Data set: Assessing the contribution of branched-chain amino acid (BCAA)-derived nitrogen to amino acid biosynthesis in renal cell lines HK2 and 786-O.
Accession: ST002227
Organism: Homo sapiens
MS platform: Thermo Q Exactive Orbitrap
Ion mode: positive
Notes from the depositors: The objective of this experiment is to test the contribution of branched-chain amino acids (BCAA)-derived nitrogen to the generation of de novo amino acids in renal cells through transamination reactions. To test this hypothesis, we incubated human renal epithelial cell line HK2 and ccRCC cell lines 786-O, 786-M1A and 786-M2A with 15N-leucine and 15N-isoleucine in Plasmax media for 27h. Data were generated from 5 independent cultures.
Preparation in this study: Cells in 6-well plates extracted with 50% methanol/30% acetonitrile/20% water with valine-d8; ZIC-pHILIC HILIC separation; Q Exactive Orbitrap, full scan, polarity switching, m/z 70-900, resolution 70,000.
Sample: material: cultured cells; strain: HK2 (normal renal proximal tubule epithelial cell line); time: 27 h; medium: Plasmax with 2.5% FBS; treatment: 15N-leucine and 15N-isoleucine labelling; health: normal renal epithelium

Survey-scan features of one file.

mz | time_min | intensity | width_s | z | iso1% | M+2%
139.050 | 7.54 | 1.5e5 | 29 | - | - | -
155.046 | 7.54 | 1.1e5 | 18 | - | - | -
162.151 | 7.54 | 9.3e4 | 10 | - | - | -
163.053 | 7.56 | 2.2e5 | 110 | - | - | -
452.393 | 7.56 | 1.6e5 | 109 | - | - | -
496.419 | 7.56 | 1.6e5 | 108 | - | - | -
160.096 | 7.56 | 1.5e5 | 8 | - | - | -
270.180 | 7.56 | 1.1e5 | 48 | - | - | -
270.957 | 7.58 | 2.8e5 | 18 | - | - | -
114.055 | 7.58 | 1.3e5 | 44 | - | - | -
272.954 | 7.58 | 1.2e5 | 14 | - | - | -
118.070 | 7.58 | 9.6e4 | 24 | - | - | -
262.123 | 7.60 | 1.7e5 | 52 | - | - | -
223.096 | 7.60 | 1.3e5 | 72 | - | - | -
178.107 | 7.60 | 1.1e5 | 11 | - | - | -
204.086 | 7.62 | 2.0e5 | 25 | - | - | -
261.159 | 7.62 | 1.3e5 | 109 | - | - | -
200.200 | 7.62 | 9.6e4 | 78 | - | - | -
144.101 | 7.64 | 9.4e5 | 24 | 1 | 10 | -
304.085 | 7.64 | 1.2e5 | 11 | - | - | -
151.111 | 7.64 | 1.2e5 | 43 | - | - | -
164.135 | 7.64 | 9.0e4 | 25 | - | - | -
173.091 | 7.64 | 8.9e4 | 23 | - | - | -
261.120 | 7.66 | 1.1e6 | 114 | - | - | -
512.414 | 7.66 | 1.5e5 | 152 | - | - | -
107.070 | 7.66 | 1.5e5 | 110 | - | - | -
138.066 | 7.66 | 1.3e5 | 40 | - | - | -
366.131 | 7.66 | 1.0e5 | 15 | - | - | -
147.022 | 7.68 | 1.8e5 | 22 | - | - | -
125.090 | 7.68 | 1.5e5 | 107 | - | - | -
205.057 | 7.71 | 1.1e5 | 6 | - | - | -
540.445 | 7.73 | 1.2e5 | 96 | - | - | -
309.040 | 7.73 | 1.1e5 | 27 | - | - | -
205.077 | 7.73 | 9.0e4 | 16 | - | - | -
342.201 | 7.75 | 6.6e5 | 20 | 1 | 20 | -
246.094 | 7.75 | 3.5e5 | 23 | - | - | -
289.255 | 7.75 | 1.8e5 | 107 | - | - | -
139.049 | 7.77 | 1.5e5 | 9 | - | - | -
205.058 | 7.77 | 1.1e5 | 22 | - | - | -
247.078 | 7.79 | 1.8e5 | 23 | - | - | -
